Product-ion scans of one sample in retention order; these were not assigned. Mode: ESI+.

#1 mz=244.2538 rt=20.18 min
mz_values = { 69.0409, 72.0696, 74.0434, 83.0821, 85.0424, 88.0467, 89.0264, 95.0208, 97.0260, 100.0383, 101.0032, 102.0238, 103.0514, 109.0871, 116.0295, 117.0430, 121.0393, 122.0819, 125.0782, 130.0342, 131.0247, 136.1208, 145.0995, 147.1257, 158.1586, 159.1246, 161.1488, 172.1842, 173.1635, 186.1587, 187.1524, 201.2322, 206.1981, 213.2491, 224.1955, 225.1638 };
intensity_values = { 4, 5, 11, 6, 5, 100, 50, 7, 8, 9, 8, 94, 47, 7, 39, 30, 5, 8, 4, 14, 20, 9, 19, 5, 9, 22, 7, 6, 31, 16, 47, 15, 22, 6, 19, 5 };

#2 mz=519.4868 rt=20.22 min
mz_values = { 174.0757, 242.1838, 243.1523, 249.1315, 254.3182, 261.2090, 263.3058, 266.2106, 278.2220, 313.1830, 318.2988, 321.3109, 398.4486, 403.3810, 415.1519, 419.4772, 425.4692, 431.7520, 434.0725, 435.2549, 438.2747, 445.3365, 447.5022, 459.3871, 461.3956, 462.3845, 463.3075, 473.4562, 475.4039, 476.3997, 483.4730, 484.5260, 487.3447, 491.7787, 501.4079, 502.4337 };
intensity_values = { 5, 72, 8, 12, 20, 7, 3, 58, 100, 4, 4, 4, 5, 4, 4, 4, 4, 5, 8, 3, 3, 7, 5, 22, 24, 5, 12, 5, 5, 5, 13, 4, 65, 4, 53, 45 };

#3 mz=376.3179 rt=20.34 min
mz_values = { 109.0383, 209.0652, 233.1589, 246.1992, 247.1921, 270.3118, 274.2812, 277.1752, 288.1739, 293.2773, 302.2512, 316.1635, 317.2942, 318.2045, 319.2631, 320.1857, 330.3592, 334.2509, 340.3505, 348.3290, 357.2409, 358.2717, 359.3100, 360.1488 };
intensity_values = { 2, 4, 4, 3, 2, 2, 8, 2, 2, 23, 31, 100, 3, 2, 3, 15, 2, 6, 3, 2, 9, 37, 10, 2 };

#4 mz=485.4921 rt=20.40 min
mz_values = { 105.0020, 111.0719, 123.1171, 133.0211, 138.9982, 147.0551, 151.0680, 153.0209, 165.1025, 169.0114, 187.0906, 242.2203, 243.2410, 244.2669, 279.1980, 285.2435, 303.2931, 315.1913, 333.1884, 335.2744, 351.2417, 467.3713, 468.4458 };
intensity_values = { 2, 2, 3, 100, 4, 10, 3, 3, 3, 14, 5, 46, 88, 42, 4, 4, 4, 3, 14, 7, 25, 10, 2 };

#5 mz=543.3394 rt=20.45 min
mz_values = { 185.1913, 215.0613, 239.1421, 253.1950, 283.3237, 284.9839, 290.1733, 322.0845, 349.4138, 353.3459, 408.3950, 411.4234, 416.7109, 417.4378, 422.1066, 430.4368, 432.3421, 447.4478, 458.1547, 461.4064, 468.4533, 471.4229, 482.5547, 483.3817, 484.4153, 485.3549, 487.2263, 488.2300, 499.5234, 507.4236, 508.4007, 511.5040, 524.5580, 525.4388, 526.2827, 528.8317 };
intensity_values = { 9, 14, 6, 9, 7, 8, 12, 7, 11, 7, 6, 7, 23, 6, 19, 6, 7, 8, 8, 8, 6, 22, 10, 27, 10, 32, 100, 8, 16, 15, 13, 7, 29, 50, 25, 6 };

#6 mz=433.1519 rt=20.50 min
mz_values = { 159.1086, 215.1139, 223.0185, 244.9865, 271.2047, 279.0959, 321.0502, 335.1865, 377.0967, 416.4514 };
intensity_values = { 3, 11, 9, 10, 10, 33, 28, 78, 100, 3 };

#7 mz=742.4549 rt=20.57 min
mz_values = { 306.1790, 356.9340, 376.2375, 379.4020, 405.0494, 417.2231, 431.4204, 432.3154, 433.2355, 434.9417, 446.4146, 466.0220, 487.4033, 488.4357, 489.4178, 501.4014, 502.7264, 622.4344, 630.6226, 644.5521, 657.5922, 658.4252, 661.3063, 681.4146, 682.6003, 683.8278, 684.6701, 686.5287, 698.4789, 700.4570, 704.4805, 706.6146, 707.6395, 710.6088, 724.5789, 725.6624 };
intensity_values = { 23, 14, 21, 16, 14, 15, 15, 32, 37, 19, 14, 16, 33, 75, 54, 20, 17, 14, 19, 43, 24, 37, 19, 19, 13, 91, 20, 32, 13, 17, 17, 28, 16, 25, 100, 62 };

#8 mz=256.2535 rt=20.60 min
mz_values = { 114.0333, 128.0186, 135.1001, 138.1476, 143.0554, 150.0722, 156.1069, 157.0798, 164.0793, 171.1918, 185.1482, 199.2505, 219.2805, 220.1906, 221.1163, 238.1841, 239.1984 };
intensity_values = { 2, 2, 2, 2, 2, 3, 2, 2, 4, 2, 3, 2, 3, 59, 7, 100, 11 };

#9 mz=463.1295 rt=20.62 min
mz_values = { 193.0540, 195.1523, 210.1884, 239.0388, 255.1599, 268.9118, 297.1835, 302.1441, 305.1767, 307.2654, 315.1804, 316.2841, 318.3327, 319.2211, 333.2618, 341.1528, 349.3395, 361.3528, 378.2399, 389.3978, 401.4377, 403.2359, 404.4402, 405.3444, 406.4731, 407.2467, 417.4225, 418.3671, 419.4250, 421.0936, 427.3862, 431.3657, 433.4240, 444.5381, 445.3503, 446.2144 };
intensity_values = { 5, 3, 5, 4, 11, 4, 7, 3, 5, 4, 3, 3, 8, 5, 3, 3, 4, 4, 3, 5, 5, 17, 4, 20, 5, 7, 5, 4, 7, 9, 12, 4, 3, 25, 100, 27 };

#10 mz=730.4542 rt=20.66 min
mz_values = { 175.0563, 219.0732, 242.2557, 263.2539, 351.3138, 392.4390, 395.3199, 423.4952, 433.3252, 476.3927, 477.3834, 488.4540, 489.4427, 541.3291, 583.8736, 609.9652, 610.6998, 618.5227, 643.5823, 645.4668, 648.3728, 654.4169, 670.4487, 671.8271, 672.5070, 674.4739, 684.7046, 686.3652, 690.3420, 694.5900, 695.6277, 701.2806, 702.7122, 711.8776, 712.6898, 713.5524 };
intensity_values = { 16, 15, 23, 25, 21, 15, 18, 35, 30, 13, 56, 40, 43, 14, 13, 17, 11, 30, 16, 88, 12, 12, 43, 29, 17, 26, 12, 16, 14, 34, 34, 21, 20, 21, 78, 100 };

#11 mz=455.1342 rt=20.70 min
mz_values = { 199.1176, 213.1076, 227.1144, 228.2375, 249.0891, 281.3159, 282.2943, 285.2962, 297.2870, 311.2885, 323.1868, 333.2505, 335.3071, 339.2844, 341.3325, 348.6772, 365.3288, 367.2888, 368.6577, 373.2388, 375.2272, 379.7178, 381.4051, 383.2866, 394.3977, 395.3254, 396.3693, 397.4434, 399.3448, 409.4653, 413.3052, 419.4321, 436.4401, 437.3750, 438.3389, 446.8201 };
intensity_values = { 10, 28, 5, 8, 5, 5, 6, 11, 9, 5, 5, 6, 5, 7, 7, 5, 7, 7, 6, 5, 12, 5, 6, 6, 8, 12, 9, 22, 26, 19, 5, 8, 30, 100, 20, 55 };

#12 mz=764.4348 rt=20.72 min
mz_values = { 276.1785, 455.1660, 511.2310 };
intensity_values = { 15, 44, 100 };

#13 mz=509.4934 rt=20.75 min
mz_values = { 219.2239, 220.1963, 221.1483, 237.1929, 238.2399, 239.2247, 254.2109, 255.2057, 256.1971, 327.2516, 367.3804, 368.3018, 388.3885, 449.3076, 453.2387, 467.0246, 491.3941, 492.4740 };
intensity_values = { 2, 3, 2, 4, 3, 3, 50, 100, 55, 2, 2, 12, 2, 6, 3, 3, 16, 5 };

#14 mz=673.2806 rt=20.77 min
mz_values = { 128.9534, 147.1171, 175.0155, 198.9923, 239.0472, 275.0231, 331.0859, 349.0968, 387.1488, 449.0323, 505.0941, 561.1562, 591.3882, 617.2192 };
intensity_values = { 2, 3, 3, 28, 9, 10, 67, 5, 26, 9, 54, 100, 2, 22 };

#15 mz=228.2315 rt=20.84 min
mz_values = { 71.0985, 85.0968, 88.0653, 98.0961, 100.0254, 102.0230, 116.0541, 138.0492, 155.1433, 156.1542, 158.1969, 165.0641, 175.1680, 186.0371, 192.2427, 193.2057, 211.0887, 212.0171 };
intensity_values = { 15, 7, 100, 3, 10, 86, 13, 2, 8, 3, 8, 3, 4, 5, 61, 7, 27, 6 };

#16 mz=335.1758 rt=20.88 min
mz_values = { 95.0398, 108.9533, 122.9926, 135.0804, 137.0937, 149.0845, 151.0936, 164.9333, 177.1457, 179.1869, 193.1148, 195.1465, 205.0350, 207.1699, 209.2050, 213.1678, 215.1216, 221.2050, 223.0409, 237.2590, 243.1159, 249.1946, 251.1988, 261.2616, 265.2195, 271.1808, 275.2141, 277.2628, 279.0683, 281.1242, 291.2683, 293.2322, 295.2010, 299.2703, 307.3254, 317.3036 };
intensity_values = { 9, 7, 10, 4, 7, 7, 4, 5, 4, 6, 7, 4, 8, 5, 5, 8, 7, 5, 20, 8, 45, 4, 6, 4, 7, 35, 5, 13, 100, 5, 4, 4, 5, 9, 4, 91 };

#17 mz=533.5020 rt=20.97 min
mz_values = { 237.1638, 245.1880, 254.1866, 263.1963, 280.2235, 292.1435, 473.3921, 515.4969, 516.5450 };
intensity_values = { 2, 10, 52, 17, 100, 2, 2, 7, 3 };

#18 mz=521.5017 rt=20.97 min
mz_values = { 108.8955, 109.1008, 112.0133, 127.0657, 128.9547, 141.0014, 164.2020, 185.0698, 238.1133, 241.9448, 242.2481, 280.1947, 298.2059, 406.6631, 442.9414, 463.3787, 492.3960, 503.4057 };
intensity_values = { 18, 19, 16, 15, 38, 16, 18, 17, 17, 25, 100, 61, 65, 18, 19, 62, 17, 25 };

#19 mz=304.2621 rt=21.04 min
mz_values = { 121.1012, 122.0965, 131.0829, 135.1172, 149.1326, 163.1477, 175.1486, 177.1645, 204.9404, 269.2278, 283.9709, 287.2370, 304.2662 };
intensity_values = { 9, 3, 3, 5, 8, 8, 8, 7, 3, 5, 3, 33, 100 };

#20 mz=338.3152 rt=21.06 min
mz_values = { 114.0268, 125.0583, 165.1323, 172.0559, 195.0734, 206.1674, 209.1681, 212.0268, 220.2449, 223.2507, 223.9478, 226.1489, 236.1345, 240.1662, 242.1573, 250.1531, 251.1561, 254.1927, 256.2970, 264.2090, 265.2422, 268.2356, 275.3353, 276.3044, 278.3198, 279.3033, 280.2334, 282.1833, 287.0232, 294.3274, 296.2979, 296.9171, 302.3639, 303.3522, 320.3076, 321.3160 };
intensity_values = { 6, 9, 6, 9, 9, 5, 7, 22, 5, 6, 5, 16, 6, 14, 16, 9, 7, 16, 10, 5, 10, 19, 8, 7, 12, 6, 7, 44, 5, 7, 20, 5, 11, 26, 72, 100 };

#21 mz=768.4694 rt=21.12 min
mz_values = { 184.0870, 375.2755, 376.2014, 377.2070, 397.2858, 431.4378, 432.3755, 433.2461, 465.4023, 471.4668, 485.4120, 487.4584, 488.4088, 489.3809, 527.1518, 549.6564, 558.4001, 562.5654, 577.8065, 613.0748, 627.6916, 636.7730, 649.7294, 661.8161, 670.5482, 693.9274, 708.7009, 709.7231, 710.6096, 712.5121, 724.7517, 725.7184, 726.9595, 750.5668, 751.4980, 752.3765 };
intensity_values = { 19, 11, 10, 14, 6, 24, 30, 28, 8, 7, 6, 32, 100, 94, 8, 7, 6, 7, 8, 7, 57, 8, 7, 8, 36, 6, 27, 42, 7, 18, 10, 7, 7, 40, 50, 8 };

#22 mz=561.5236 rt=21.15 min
mz_values = { 245.1381, 246.1680, 247.2616, 263.2135, 264.1967, 265.1903, 280.2221, 281.2339, 282.2281 };
intensity_values = { 7, 10, 5, 11, 19, 11, 57, 100, 54 };

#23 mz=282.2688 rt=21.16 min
mz_values = { 166.1028, 171.1224, 180.1227, 185.1304, 222.1970, 245.2938, 246.2104, 247.2023, 263.2635, 264.2265, 265.2071 };
intensity_values = { 2, 2, 2, 2, 5, 2, 50, 7, 5, 100, 15 };

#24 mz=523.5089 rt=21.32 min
mz_values = { 184.0628, 197.0771, 243.2365, 245.2015, 246.2664, 247.2323, 263.2224, 264.2834, 265.1513, 267.1536, 279.2067, 280.2293, 281.2227, 282.2062, 309.1421, 325.1304, 336.3994, 365.2791, 383.4731, 384.2436, 391.3576, 393.2276, 407.4041, 409.3761, 421.4236, 449.3203, 451.4188, 463.3614, 464.3913, 465.4427, 479.5484, 486.2989, 487.3336, 491.5306, 505.3721, 506.4401 };
intensity_values = { 10, 4, 18, 9, 6, 4, 8, 18, 13, 5, 3, 51, 100, 68, 4, 4, 5, 3, 39, 4, 8, 4, 5, 5, 4, 7, 5, 32, 6, 10, 4, 5, 12, 4, 65, 12 };

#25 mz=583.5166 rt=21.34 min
mz_values = { 219.1248, 267.0986, 269.2951, 280.1780, 287.2706, 304.2745, 327.3360, 341.1970, 342.3279, 351.2750, 365.2966, 366.8969, 377.2472, 383.4498, 431.1954, 442.3198, 443.2735, 444.0644, 453.3008, 460.3525, 473.2159, 483.2794, 485.2770, 486.3170, 503.4462, 509.4363, 523.4376, 525.4905, 527.4625, 536.8112, 537.5896, 539.2846, 547.5234, 553.3965, 565.5138, 566.4521 };
intensity_values = { 40, 9, 8, 39, 24, 100, 6, 24, 13, 6, 6, 8, 6, 6, 13, 6, 64, 37, 8, 12, 20, 8, 9, 9, 6, 7, 24, 12, 7, 7, 6, 7, 6, 9, 65, 15 };

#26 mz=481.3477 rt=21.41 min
mz_values = { 104.0306, 201.1430, 240.0668, 254.2722, 337.2631, 339.3856, 340.4009, 341.2617, 349.3869, 351.3481, 363.3840, 393.4451, 407.3792, 409.3537, 410.3648, 419.4371, 420.4509, 421.3602, 423.3612, 425.2606, 445.4702, 449.4997, 462.5326, 463.4414, 464.4375 };
intensity_values = { 6, 3, 5, 4, 4, 4, 7, 10, 5, 4, 3, 4, 7, 100, 19, 3, 4, 33, 4, 8, 6, 4, 12, 40, 12 };

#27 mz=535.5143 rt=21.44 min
mz_values = { 94.1233, 95.9166, 100.9903, 123.0419, 140.0016, 177.0234, 180.1291, 183.0625, 194.1159, 195.0980, 220.1068, 228.9278, 254.1371, 334.2743, 352.6726, 396.9467, 403.3210, 418.8654, 447.3434, 461.3612, 475.3768, 483.4190, 489.3352, 517.3733, 517.4269, 535.5208 };
intensity_values = { 9, 8, 9, 9, 9, 9, 9, 13, 10, 10, 9, 10, 28, 10, 10, 11, 33, 9, 12, 50, 100, 9, 9, 14, 17, 29 };

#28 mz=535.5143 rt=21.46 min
mz_values = { 245.2305, 254.1248, 255.2372, 256.2670, 263.2405, 280.2592, 281.2651, 282.2892, 403.4331, 419.4883, 447.4464, 461.5230, 475.4405, 477.4168, 503.3547, 516.9999, 517.6149, 518.5383, 519.3103 };
intensity_values = { 8, 3, 5, 36, 17, 100, 21, 3, 2, 2, 3, 5, 12, 2, 3, 2, 12, 6, 2 };

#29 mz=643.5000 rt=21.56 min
mz_values = { 377.2531, 378.2611, 445.3160, 475.3140, 489.3783, 501.3785, 531.3763, 557.4402, 643.5015 };
intensity_values = { 2, 2, 18, 3, 4, 2, 55, 9, 100 };

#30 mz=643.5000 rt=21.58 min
mz_values = { 378.2740, 445.3519, 475.3513, 489.4598, 501.4169, 531.3944, 557.4844 };
intensity_values = { 6, 13, 4, 2, 3, 100, 10 };

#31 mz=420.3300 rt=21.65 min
mz_values = { 171.0898, 266.2938, 403.3470 };
intensity_values = { 84, 22, 100 };

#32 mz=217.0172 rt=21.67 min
mz_values = { 85.1206, 105.1290, 117.0377, 118.9957, 131.1352, 132.9966, 145.0463, 147.0358, 155.0643, 157.0677, 161.0626, 173.0488, 175.0920, 189.1657, 198.8533, 199.7661 };
intensity_values = { 8, 9, 2, 51, 2, 96, 4, 100, 7, 7, 60, 8, 29, 6, 10, 2 };

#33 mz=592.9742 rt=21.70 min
mz_values = { 278.3247, 313.0336, 313.8626, 315.3383, 365.3730, 404.9621, 435.3838, 447.4875, 452.7794, 453.4846, 457.5121, 461.4698, 463.4694, 482.3250, 493.5458, 505.4195, 508.3642, 517.5754, 519.4647, 532.4946, 533.5658, 557.5746, 574.6165, 575.5798, 576.5254 };
intensity_values = { 2, 16, 9, 4, 2, 2, 2, 2, 100, 53, 4, 5, 2, 2, 3, 3, 3, 2, 4, 8, 14, 5, 16, 21, 3 };

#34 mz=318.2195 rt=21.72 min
mz_values = { 113.0487, 119.0867, 149.0807, 179.1125, 180.1379, 189.1715, 191.1279, 193.0023, 203.2220, 205.2529, 206.1196, 207.1585, 209.2463, 210.0905, 215.2336, 219.2221, 222.0883, 225.2168, 226.0604, 227.0700, 230.1641, 232.1134, 233.1297, 234.1616, 241.2721, 244.1224, 245.1710, 258.2749, 262.2042, 273.2784, 283.2439, 286.3525, 290.2223, 299.2861, 300.2274, 301.2220 };
intensity_values = { 6, 7, 9, 10, 6, 8, 29, 6, 8, 8, 16, 7, 8, 7, 9, 7, 5, 6, 6, 6, 9, 5, 7, 7, 6, 9, 12, 10, 7, 6, 28, 21, 7, 19, 71, 100 };

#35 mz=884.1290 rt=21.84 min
mz_values = { 340.0652, 482.2466, 510.1649, 528.0961, 796.7068, 797.7222, 865.7949, 867.0651 };
intensity_values = { 26, 4, 100, 29, 3, 7, 2, 14 };

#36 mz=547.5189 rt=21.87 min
mz_values = { 245.2060, 251.2882, 263.2108, 268.2316, 280.2435, 529.4794, 530.4505 };
intensity_values = { 8, 2, 18, 44, 100, 4, 3 };

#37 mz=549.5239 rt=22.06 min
mz_values = { 245.1997, 246.1679, 247.1365, 252.2122, 263.2379, 264.1891, 265.1930, 268.1925, 269.1941, 270.2026, 280.2237, 281.1968, 282.2126, 486.1982, 489.5684, 491.4425, 531.4205, 532.4792 };
intensity_values = { 4, 9, 5, 3, 9, 15, 7, 21, 37, 18, 50, 100, 52, 4, 3, 4, 12, 2 };

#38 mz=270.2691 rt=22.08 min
mz_values = { 114.0398, 129.0752, 135.0781, 136.0397, 138.0785, 142.0928, 150.1091, 157.0914, 164.0983, 171.1396, 178.2250, 185.1920, 199.1818, 213.2609, 233.2680, 234.2527, 235.2409, 251.2789, 252.2648, 253.2389 };
intensity_values = { 2, 2, 2, 2, 2, 2, 3, 2, 4, 3, 3, 4, 2, 3, 3, 61, 16, 5, 100, 25 };

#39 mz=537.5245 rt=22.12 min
mz_values = { 104.1070, 158.1779, 170.9981, 182.0724, 184.0731, 195.1327, 265.8536, 268.2651, 269.2670, 281.0475, 282.0528, 283.3403, 293.1815, 299.0607, 300.0600, 405.3340, 416.0424, 421.3282, 463.3746, 477.3891, 527.4916 };
intensity_values = { 30, 17, 16, 18, 55, 17, 14, 26, 34, 31, 23, 16, 15, 23, 34, 77, 39, 24, 63, 100, 18 };

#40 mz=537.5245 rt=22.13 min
mz_values = { 233.2093, 234.2303, 251.2320, 252.2276, 268.2650, 269.2490, 270.2428, 477.4557, 519.5771, 520.4025 };
intensity_values = { 2, 3, 2, 4, 55, 100, 57, 6, 8, 3 };

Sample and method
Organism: Homo sapiens
MS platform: LTQ Orbitrap Velos
Time: 18 hours
Method: lipidomics, positive mode
Treatment: MERS-CoV expressing RFP infection
Material: Calu-3 2B4 cells
Title: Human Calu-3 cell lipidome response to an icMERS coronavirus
